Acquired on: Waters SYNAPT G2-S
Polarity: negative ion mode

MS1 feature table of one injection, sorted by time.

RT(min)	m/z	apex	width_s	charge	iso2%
6.36	361.183	1.4e3	87	-	-
6.36	397.182	9.8e2	90	-	-
6.42	348.145	3.3e3	26	-	-
6.42	378.153	3.2e3	21	-	-
6.42	399.197	3.2e3	29	-	-
6.42	487.081	3.0e3	16	-	-
6.42	267.122	2.4e3	41	-	-
6.42	381.186	2.3e3	29	-	-
6.42	310.163	2.3e3	21	-	-
6.42	513.262	1.7e3	50	-	-
6.42	426.156	1.7e3	36	-	-
6.42	443.222	1.4e3	66	-	-
6.42	428.131	1.1e3	41	-	-
6.42	405.208	1.0e3	17	-	-
6.42	260.871	8.2e2	83	-	-
6.42	341.193	7.2e2	29	-	-
6.50	461.232	3.2e3	38	-	-
6.50	351.050	3.2e3	13	-	-
6.50	276.125	2.7e3	21	-	-
6.50	349.162	2.6e3	41	-	-
6.50	179.055	2.0e3	17	-	-
6.50	299.183	1.7e3	67	-	-
6.50	459.216	1.7e3	58	-	-
6.50	529.129	1.5e3	17	-	-
6.50	499.209	1.4e3	50	-	-
6.50	320.150	1.3e3	45	-	-
6.50	312.179	1.3e3	41	-	-
6.50	337.125	1.2e3	50	-	-
6.50	465.212	8.4e2	29	-	-
6.50	371.240	7.9e2	46	-	-
6.50	395.167	6.6e2	29	-	-
6.50	447.158	6.5e2	37	-	-
6.56	295.153	3.3e3	17	-	-
6.56	362.159	3.3e3	66	-	-
6.56	515.150	3.2e3	41	-	-
6.56	267.158	3.0e3	25	-	-
6.56	428.195	2.6e3	25	-	-
6.56	433.237	2.5e3	17	-	-
6.56	367.136	2.3e3	25	-	-
6.56	393.152	1.8e3	55	-	-
6.56	501.135	1.7e3	29	-	-
6.56	349.198	1.7e3	21	-	-
6.56	282.169	1.5e3	34	-	-
6.56	315.178	1.4e3	33	-	-
6.56	279.158	1.1e3	46	-	-
6.56	281.173	9.2e2	41	-	-
6.56	331.155	6.6e2	34	-	-
6.64	319.156	3.3e3	29	-	-
6.64	386.159	3.2e3	43	-	-
6.64	311.148	2.2e3	12	-	-
6.64	348.181	2.2e3	46	-	-
6.64	421.184	2.1e3	17	-	-
6.64	423.160	1.8e3	62	-	-
6.64	280.115	1.7e3	33	-	-
6.64	343.045	1.4e3	17	-	-
6.64	237.148	1.2e3	17	-	-
6.64	425.213	1.2e3	42	-	-
6.64	467.183	1.2e3	34	-	-
6.64	294.168	9.1e2	34	-	-
6.64	325.199	8.0e2	71	-	-
6.64	376.173	7.3e2	21	-	-
6.64	337.035	6.4e2	71	-	-
6.70	222.112	2.2e3	34	-	-
6.70	323.146	1.6e3	71	-	-
6.70	350.163	1.4e3	29	-	-
6.70	253.046	1.3e3	21	-	-
6.70	269.079	1.1e3	24	-	-
6.70	471.216	1.1e3	37	-	-
6.70	249.148	9.0e2	33	-	-
6.70	465.206	8.9e2	71	-	-
6.70	371.167	8.0e2	25	-	-
6.70	511.247	7.5e2	24	-	-
6.70	251.163	7.1e2	34	-	-
6.70	374.159	6.7e2	29	-	-
6.78	453.169	2.4e3	54	-	-
6.78	499.171	1.6e3	29	-	-
6.78	248.129	1.4e3	29	-	-
6.78	383.022	1.4e3	16	-	-
6.78	275.093	1.3e3	41	-	-
6.78	284.185	1.1e3	29	-	-
6.78	360.181	9.4e2	44	-	-
6.78	379.046	5.8e2	70	-	-
6.78	454.142	4.9e2	34	-	-
6.84	363.144	3.3e3	20	-	-
6.84	300.125	2.5e3	20	-	-
6.84	358.166	1.5e3	25	-	-
6.84	339.178	7.0e2	54	-	-
6.84	323.183	6.5e2	58	-	-
6.90	353.122	2.6e3	20	-	-
6.90	441.207	2.4e3	42	-	-
6.90	456.163	2.0e3	20	-	-
6.90	295.134	1.5e3	29	-	-
6.90	368.150	1.2e3	44	-	-
6.90	312.088	1.2e3	17	-	-
6.90	427.229	1.1e3	29	-	-
6.90	347.183	7.3e2	65	-	-
6.90	236.127	7.1e2	20	-	-
6.98	449.216	2.3e3	17	-	-
6.98	397.218	1.6e3	24	-	-
6.98	431.164	1.0e3	32	-	-
6.98	417.243	9.6e2	13	-	-
6.98	469.158	5.1e2	41	-	-
6.98	311.167	4.3e2	41	-	-
7.04	237.112	3.1e3	20	-	-
7.04	174.956	2.2e3	98	-	-
7.04	313.110	2.0e3	17	-	-
7.04	321.130	2.0e3	32	-	-
7.04	366.195	1.0e3	41	-	-
7.04	555.037	9.6e2	79	-	-
7.04	369.152	9.4e2	25	-	-
7.04	422.977	5.8e2	98	-	-
7.04	481.237	5.5e2	49	-	-
7.12	310.200	3.2e3	20	-	-
7.12	277.142	3.2e3	20	-	-
7.12	497.270	2.9e3	25	-	-
7.12	385.219	1.1e3	37	-	-
7.12	359.161	1.1e3	37	-	-
7.18	365.157	1.9e3	54	-	-
7.18	308.124	1.0e3	24	-	-
7.26	307.191	2.5e3	41	-	-
7.26	186.929	2.0e3	103	-	-
7.26	370.166	1.5e3	50	-	-
7.26	351.214	1.5e3	53	-	-
7.26	375.177	1.2e3	24	-	-
7.26	529.057	1.2e3	74	-	-
7.26	809.382	1.2e3	15	-	-
7.26	297.038	8.3e2	36	-	-
7.26	619.301	7.6e2	20	-	-
7.26	593.264	7.3e2	29	-	-
7.26	500.216	4.9e2	42	-	-
7.26	146.961	4.0e2	57	-	-
7.32	308.146	1.9e3	25	-	-
7.32	254.915	1.3e3	70	-	-
7.32	209.117	1.3e3	20	-	-
7.38	361.161	3.2e3	20	-	-
7.38	305.139	2.9e3	29	-	-
7.38	577.259	1.6e3	15	-	-
7.38	233.116	1.4e3	29	-	-
7.38	326.140	1.3e3	25	-	-
7.38	130.966	9.0e2	86	-	-
7.38	265.106	6.0e2	29	-	-
7.38	214.965	5.1e2	81	-	-
7.46	268.036	3.2e3	12	-	-
7.46	435.200	1.1e3	32	-	-
7.46	280.838	4.9e2	32	-	-
7.46	556.998	4.6e2	45	-	-
7.52	377.192	3.3e3	29	1	-
7.52	113.024	2.8e3	17	-	-
7.52	447.232	1.6e3	37	1	-
7.52	461.212	9.0e2	25	-	-
7.52	602.182	4.2e2	74	-	-
7.60	493.031	2.3e3	29	1	-
7.60	232.975	8.5e2	74	-	-
7.60	463.187	6.7e2	29	-	-
7.60	200.497	5.6e2	50	-	-
7.66	275.057	2.7e3	17	-	-
7.66	124.007	2.6e3	20	-	-
7.66	476.272	2.3e3	33	1	-
7.66	349.164	2.0e3	17	-	-
7.66	349.198	1.7e3	24	-	-
7.66	372.180	1.3e3	45	-	-
7.66	258.990	1.2e3	157	-	-
7.66	403.171	1.1e3	29	-	-
7.66	371.124	9.2e2	29	-	-
7.66	353.230	6.8e2	61	-	-
7.66	405.188	6.4e2	32	-	-
7.66	410.235	5.1e2	94	-	-
7.66	180.972	4.6e2	32	-	-
7.66	295.154	4.4e2	20	-	-
7.66	280.971	3.8e2	64	-	-
7.66	215.990	2.8e2	37	-	-
7.74	337.202	3.2e3	29	1	-
7.74	309.204	2.1e3	29	-	-
7.74	410.120	1.7e3	24	-	-
7.74	375.177	1.6e3	17	-	-
7.74	345.132	1.6e3	20	-	-
7.74	181.087	6.8e2	20	-	-
7.74	384.930	4.6e2	20	-	-
7.74	154.896	4.1e2	65	-	-
7.74	510.202	4.0e2	64	-	-
7.74	374.196	3.7e2	17	-	-
7.80	333.131	2.6e3	20	-	-
7.80	293.176	1.5e3	49	-	-
7.80	483.266	1.1e3	98	-	-
7.80	247.132	7.8e2	29	-	-
7.80	483.205	4.8e2	44	-	-
7.80	375.138	4.5e2	29	-	-
7.80	378.007	4.1e2	93	-	-
7.80	253.047	3.8e2	42	-	-
7.80	359.147	3.7e2	33	-	-
7.80	380.952	3.2e2	32	-	-
7.86	328.155	3.3e3	17	1	-
7.86	313.235	2.5e3	20	-	-
7.86	409.232	1.8e3	126	-	-
7.86	391.172	1.6e3	15	-	-
7.86	397.219	6.2e2	17	-	-
7.86	319.152	5.3e2	37	-	-
7.86	569.264	5.3e2	45	-	-
7.86	509.025	4.6e2	33	-	-
7.86	184.915	3.2e2	40	-	-
